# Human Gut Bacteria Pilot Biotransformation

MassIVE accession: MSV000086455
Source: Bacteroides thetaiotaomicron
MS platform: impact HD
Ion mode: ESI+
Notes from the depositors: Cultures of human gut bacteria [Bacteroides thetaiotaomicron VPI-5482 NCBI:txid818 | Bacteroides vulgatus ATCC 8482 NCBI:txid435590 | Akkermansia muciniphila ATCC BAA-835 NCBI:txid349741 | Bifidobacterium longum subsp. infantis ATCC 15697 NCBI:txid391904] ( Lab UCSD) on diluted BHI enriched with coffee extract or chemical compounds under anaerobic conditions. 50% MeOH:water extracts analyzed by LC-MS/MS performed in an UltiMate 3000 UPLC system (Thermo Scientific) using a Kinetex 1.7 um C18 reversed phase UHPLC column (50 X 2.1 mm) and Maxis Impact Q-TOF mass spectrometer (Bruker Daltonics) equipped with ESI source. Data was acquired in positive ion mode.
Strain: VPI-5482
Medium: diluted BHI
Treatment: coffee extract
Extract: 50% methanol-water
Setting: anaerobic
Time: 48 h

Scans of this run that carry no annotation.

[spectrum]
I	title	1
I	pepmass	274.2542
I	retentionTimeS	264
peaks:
* [274.2551,100%]
* [256.2400,23%]
* [106.0400,13%]
* [98.9263,10%]
* [257.2435,8%]
* [116.9373,6%]
* [131.0397,5%]
* [102.0445,5%]
* [130.9586,5%]

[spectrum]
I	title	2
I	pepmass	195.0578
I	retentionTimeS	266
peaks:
* [138.0259,100%]
* [195.0583,28%]
* [110.0243,23%]
* [122.9991,12%]
* [150.9310,8%]
* [108.9920,5%]
* [132.9175,5%]
* [139.0307,3%]
* [142.9139,3%]
* [72.8797,3%]
* [83.0077,2%]
* [68.9868,2%]
* [111.0111,2%]
* [168.9424,2%]
* [124.0039,2%]
* [90.8957,2%]
* [134.9621,2%]
* [141.0971,1%]
* [135.0011,1%]
* [154.0206,1%]
* [166.9473,1%]
* [81.0160,1%]
* [116.9408,1%]
* [152.9680,1%]

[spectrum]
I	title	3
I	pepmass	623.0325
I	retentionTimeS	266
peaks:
* [623.0315,100%]
* [540.0027,78%]
* [477.9848,29%]
* [558.0143,28%]
* [475.9863,15%]
* [455.9815,14%]
* [393.9589,14%]
* [413.9660,10%]
* [541.0040,10%]
* [415.9636,9%]
* [351.9452,7%]
* [331.9382,5%]
* [457.9783,4%]
* [289.9233,4%]

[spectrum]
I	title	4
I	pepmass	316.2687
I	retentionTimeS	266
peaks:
* [149.0212,100%]
* [104.9853,27%]
* [81.0157,10%]
* [109.0565,10%]
* [120.0390,9%]
* [149.0957,8%]
* [98.9274,7%]
* [133.0601,7%]
* [292.9653,6%]
* [155.1031,6%]
* [256.2372,6%]
* [234.9343,5%]
* [105.9891,5%]
* [138.9692,5%]

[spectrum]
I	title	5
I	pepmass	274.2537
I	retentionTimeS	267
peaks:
* [274.2539,100%]
* [256.2452,21%]
* [88.0228,16%]
* [254.2261,15%]
* [98.9256,11%]
* [257.2489,10%]
* [255.2301,8%]
* [106.0406,5%]
* [102.0433,5%]
* [87.9116,5%]

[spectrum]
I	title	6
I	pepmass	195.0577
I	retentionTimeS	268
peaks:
* [138.0262,100%]
* [195.0578,31%]
* [110.0250,26%]
* [123.0001,14%]
* [83.0051,10%]
* [139.0279,8%]
* [150.9309,7%]
* [108.9929,4%]
* [111.0108,3%]
* [90.8967,3%]
* [132.9177,3%]
* [72.8792,2%]
* [155.9386,2%]
* [123.9994,2%]
* [168.9466,2%]
* [108.0111,2%]
* [142.9138,2%]
* [105.0207,1%]
* [68.9865,1%]

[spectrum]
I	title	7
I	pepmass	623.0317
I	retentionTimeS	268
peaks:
* [623.0323,100%]
* [540.0033,83%]
* [558.0140,32%]
* [477.9842,31%]
* [475.9895,20%]
* [393.9621,17%]
* [455.9832,13%]
* [415.9630,13%]
* [413.9677,13%]
* [541.0085,9%]
* [331.9390,8%]
* [351.9465,8%]
* [353.9447,5%]
* [457.9768,5%]
* [269.9171,5%]
* [289.9221,4%]

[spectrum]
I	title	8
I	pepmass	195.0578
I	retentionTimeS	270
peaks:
* [138.0262,100%]
* [110.0244,35%]
* [195.0580,27%]
* [122.9991,13%]
* [139.0284,9%]
* [150.9326,8%]
* [132.9173,7%]
* [108.9937,6%]
* [90.8967,3%]
* [68.9872,3%]
* [83.0055,3%]
* [116.9394,2%]
* [111.0294,2%]
* [111.0066,1%]
* [173.9511,1%]

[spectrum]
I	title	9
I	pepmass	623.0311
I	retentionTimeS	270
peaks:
* [623.0323,100%]
* [540.0035,77%]
* [477.9840,31%]
* [558.0151,22%]
* [475.9905,16%]
* [393.9613,13%]
* [415.9656,12%]
* [455.9817,11%]
* [413.9677,11%]
* [541.0048,10%]
* [331.9395,8%]
* [351.9462,5%]
* [478.9825,4%]
* [559.0148,4%]

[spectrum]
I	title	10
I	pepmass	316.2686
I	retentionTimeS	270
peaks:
* [149.0208,100%]
* [104.9849,18%]
* [150.0244,16%]
* [95.0351,15%]
* [109.0542,14%]
* [98.9264,12%]
* [81.0155,8%]
* [179.1483,7%]
* [134.9550,7%]
* [83.0323,6%]
* [161.0985,6%]
* [97.0491,6%]
* [147.0788,5%]
* [155.1046,5%]
* [239.0848,5%]
* [119.0374,5%]

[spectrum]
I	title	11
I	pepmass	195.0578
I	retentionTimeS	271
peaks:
* [138.0260,100%]
* [195.0586,29%]
* [110.0237,17%]
* [122.9996,10%]
* [139.0282,8%]
* [83.0075,8%]
* [150.9299,7%]
* [108.9913,5%]
* [132.9169,4%]
* [111.0293,2%]
* [142.9136,2%]
* [94.9977,2%]
* [166.0295,2%]
* [130.9231,1%]
* [68.9863,1%]
* [164.0383,1%]
* [108.0085,1%]
* [100.8941,1%]
* [111.0076,1%]
* [148.9392,1%]
* [136.0093,1%]

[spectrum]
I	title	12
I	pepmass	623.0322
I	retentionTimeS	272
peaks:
* [623.0321,100%]
* [540.0031,77%]
* [477.9848,31%]
* [558.0155,27%]
* [475.9886,20%]
* [455.9809,15%]
* [393.9594,13%]
* [541.0047,10%]
* [415.9633,10%]
* [413.9674,9%]
* [331.9367,7%]
* [351.9473,6%]
* [559.0162,5%]
* [289.9245,5%]
* [353.9417,4%]
* [457.9733,4%]
* [478.9812,4%]

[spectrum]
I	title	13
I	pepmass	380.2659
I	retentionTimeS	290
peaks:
* [380.2665,100%]
* [320.2388,40%]
* [354.1624,7%]
* [107.0387,6%]
* [321.2416,6%]
* [134.9597,6%]
* [277.1876,5%]

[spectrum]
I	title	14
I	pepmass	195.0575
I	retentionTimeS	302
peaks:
* [138.0260,100%]
* [195.0574,29%]
* [122.9986,15%]
* [110.0251,14%]
* [150.9310,9%]
* [139.0294,7%]
* [108.9915,7%]
* [83.0056,6%]
* [72.8807,3%]
* [142.9112,3%]
* [132.9126,2%]
* [90.8964,2%]
* [173.9530,2%]

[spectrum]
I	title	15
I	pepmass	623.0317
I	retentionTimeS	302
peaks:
* [623.0322,100%]
* [540.0040,76%]
* [477.9831,28%]
* [558.0140,26%]
* [475.9845,16%]
* [455.9796,14%]
* [393.9577,13%]
* [415.9623,13%]
* [413.9688,11%]
* [541.0071,9%]
* [331.9390,7%]
* [351.9454,5%]
* [559.0174,4%]
* [329.9430,4%]

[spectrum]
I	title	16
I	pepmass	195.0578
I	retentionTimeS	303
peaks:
* [138.0258,100%]
* [195.0582,34%]
* [110.0238,28%]
* [122.9987,11%]
* [83.0071,8%]
* [132.9162,7%]
* [150.9297,4%]
* [139.0282,4%]
* [90.8970,2%]
* [149.9412,2%]
* [107.0014,2%]
* [68.9869,2%]

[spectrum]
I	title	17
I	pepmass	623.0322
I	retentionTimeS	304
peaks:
* [623.0311,100%]
* [540.0026,69%]
* [558.0129,32%]
* [477.9827,29%]
* [393.9594,14%]
* [475.9859,14%]
* [455.9799,12%]
* [541.0063,10%]
* [415.9630,10%]
* [413.9663,10%]
* [331.9379,6%]
* [351.9479,6%]
* [457.9755,4%]
* [353.9418,4%]
* [478.9731,4%]
* [329.9402,4%]

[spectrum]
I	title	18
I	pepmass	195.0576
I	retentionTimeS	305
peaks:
* [138.0254,100%]
* [195.0574,25%]
* [110.0243,18%]
* [150.9306,6%]
* [139.0266,5%]
* [83.0056,5%]
* [122.9997,5%]
* [132.9157,2%]
* [155.9378,2%]
* [90.8965,2%]

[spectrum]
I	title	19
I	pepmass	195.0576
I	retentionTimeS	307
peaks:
* [138.0259,100%]
* [195.0579,30%]
* [110.0238,22%]
* [83.0058,6%]
* [122.9966,3%]
* [135.0034,3%]
* [108.9927,2%]
* [132.9173,2%]
* [150.9262,2%]
* [111.0275,2%]
* [139.0300,2%]
* [148.9413,2%]

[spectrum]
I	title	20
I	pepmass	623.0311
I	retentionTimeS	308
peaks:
* [623.0320,100%]
* [540.0032,74%]
* [477.9842,32%]
* [558.0138,29%]
* [475.9871,14%]
* [455.9788,12%]
* [393.9615,12%]
* [413.9679,11%]
* [541.0060,10%]
* [415.9637,8%]
* [331.9368,8%]
* [351.9489,4%]

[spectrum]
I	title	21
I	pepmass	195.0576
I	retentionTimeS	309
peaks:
* [138.0262,100%]
* [195.0584,27%]
* [110.0244,19%]
* [123.0004,14%]
* [132.9161,7%]
* [83.0061,7%]
* [150.9295,6%]
* [139.0279,5%]
* [108.9934,4%]
* [90.8958,4%]
* [68.9868,3%]
* [98.9280,2%]

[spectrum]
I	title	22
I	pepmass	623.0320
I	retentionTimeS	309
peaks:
* [623.0308,100%]
* [540.0034,71%]
* [477.9836,27%]
* [558.0130,24%]
* [475.9883,14%]
* [455.9804,12%]
* [393.9600,12%]
* [415.9624,11%]
* [331.9388,10%]
* [413.9690,9%]
* [541.0059,8%]
* [351.9462,6%]
* [353.9447,5%]
* [457.9722,4%]
* [289.9269,4%]

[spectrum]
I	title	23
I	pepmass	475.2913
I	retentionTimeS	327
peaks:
* [307.0933,100%]
* [251.0236,88%]
* [363.1592,72%]
* [308.0946,22%]
* [364.1639,18%]
* [365.1677,7%]
* [419.2295,5%]
* [252.0301,5%]
* [176.0328,3%]
* [257.1689,3%]
* [122.9987,3%]
* [228.9603,3%]
* [128.9129,3%]
* [104.9443,3%]
* [269.0334,3%]

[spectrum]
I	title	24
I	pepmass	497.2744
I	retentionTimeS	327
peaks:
* [497.2767,100%]
* [441.2090,45%]
* [186.9643,13%]
* [442.2102,10%]
* [385.1387,6%]
* [309.1023,5%]
* [104.9439,4%]
* [195.0601,4%]
* [122.9974,4%]
* [177.0698,4%]

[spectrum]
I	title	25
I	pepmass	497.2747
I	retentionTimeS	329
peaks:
* [497.2755,100%]
* [441.2098,31%]
* [104.9439,11%]
* [442.2172,5%]
* [186.9646,4%]
* [337.0951,3%]
* [262.9604,3%]
* [495.2108,3%]
* [174.9960,3%]
* [184.9570,3%]

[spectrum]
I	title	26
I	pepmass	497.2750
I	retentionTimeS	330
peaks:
* [497.2757,100%]
* [441.2057,20%]
* [104.9443,8%]
* [442.2107,5%]
* [186.9616,5%]
* [353.0730,3%]
* [268.9805,3%]
* [128.9106,3%]
* [235.0235,3%]
* [184.8537,3%]
* [262.9604,2%]

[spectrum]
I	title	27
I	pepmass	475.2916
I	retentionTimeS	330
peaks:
* [307.0925,100%]
* [251.0242,94%]
* [363.1606,89%]
* [308.0959,24%]
* [364.1631,21%]
* [252.0290,8%]
* [419.2279,4%]
* [174.9843,3%]
* [473.3343,3%]
* [147.0773,3%]
* [309.0962,3%]
* [269.0367,2%]
* [475.2975,2%]
* [228.9612,2%]

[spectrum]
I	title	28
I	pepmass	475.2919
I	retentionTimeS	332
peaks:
* [307.0933,100%]
* [251.0248,79%]
* [363.1607,77%]
* [364.1646,17%]
* [308.0971,15%]
* [252.0287,9%]
* [419.2265,7%]
* [473.3376,4%]
* [309.0957,4%]
* [325.1037,3%]
* [104.9453,3%]
* [420.2279,3%]
* [253.0292,2%]
* [134.9618,2%]
* [147.0756,2%]
* [174.9820,2%]
* [365.1597,2%]
* [184.8576,1%]
* [228.9542,1%]
* [269.0289,1%]
* [186.9616,1%]
* [404.1889,1%]

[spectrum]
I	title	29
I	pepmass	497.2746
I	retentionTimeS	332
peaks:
* [497.2751,100%]
* [441.2093,15%]
* [186.9638,5%]
* [104.9445,4%]
* [184.8563,3%]
* [442.2171,3%]
* [385.1451,3%]
* [163.0371,2%]
* [235.0261,2%]
* [107.9222,2%]
* [307.0947,2%]
* [364.1665,2%]
* [309.1072,2%]
* [182.9166,2%]
* [197.0467,2%]

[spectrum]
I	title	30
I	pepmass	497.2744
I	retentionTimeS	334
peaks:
* [497.2751,100%]
* [441.2101,24%]
* [442.2100,6%]
* [104.9449,3%]
* [235.0234,2%]
* [309.1082,1%]
* [186.9677,1%]
* [184.8617,1%]
* [443.2189,1%]
* [385.1448,1%]
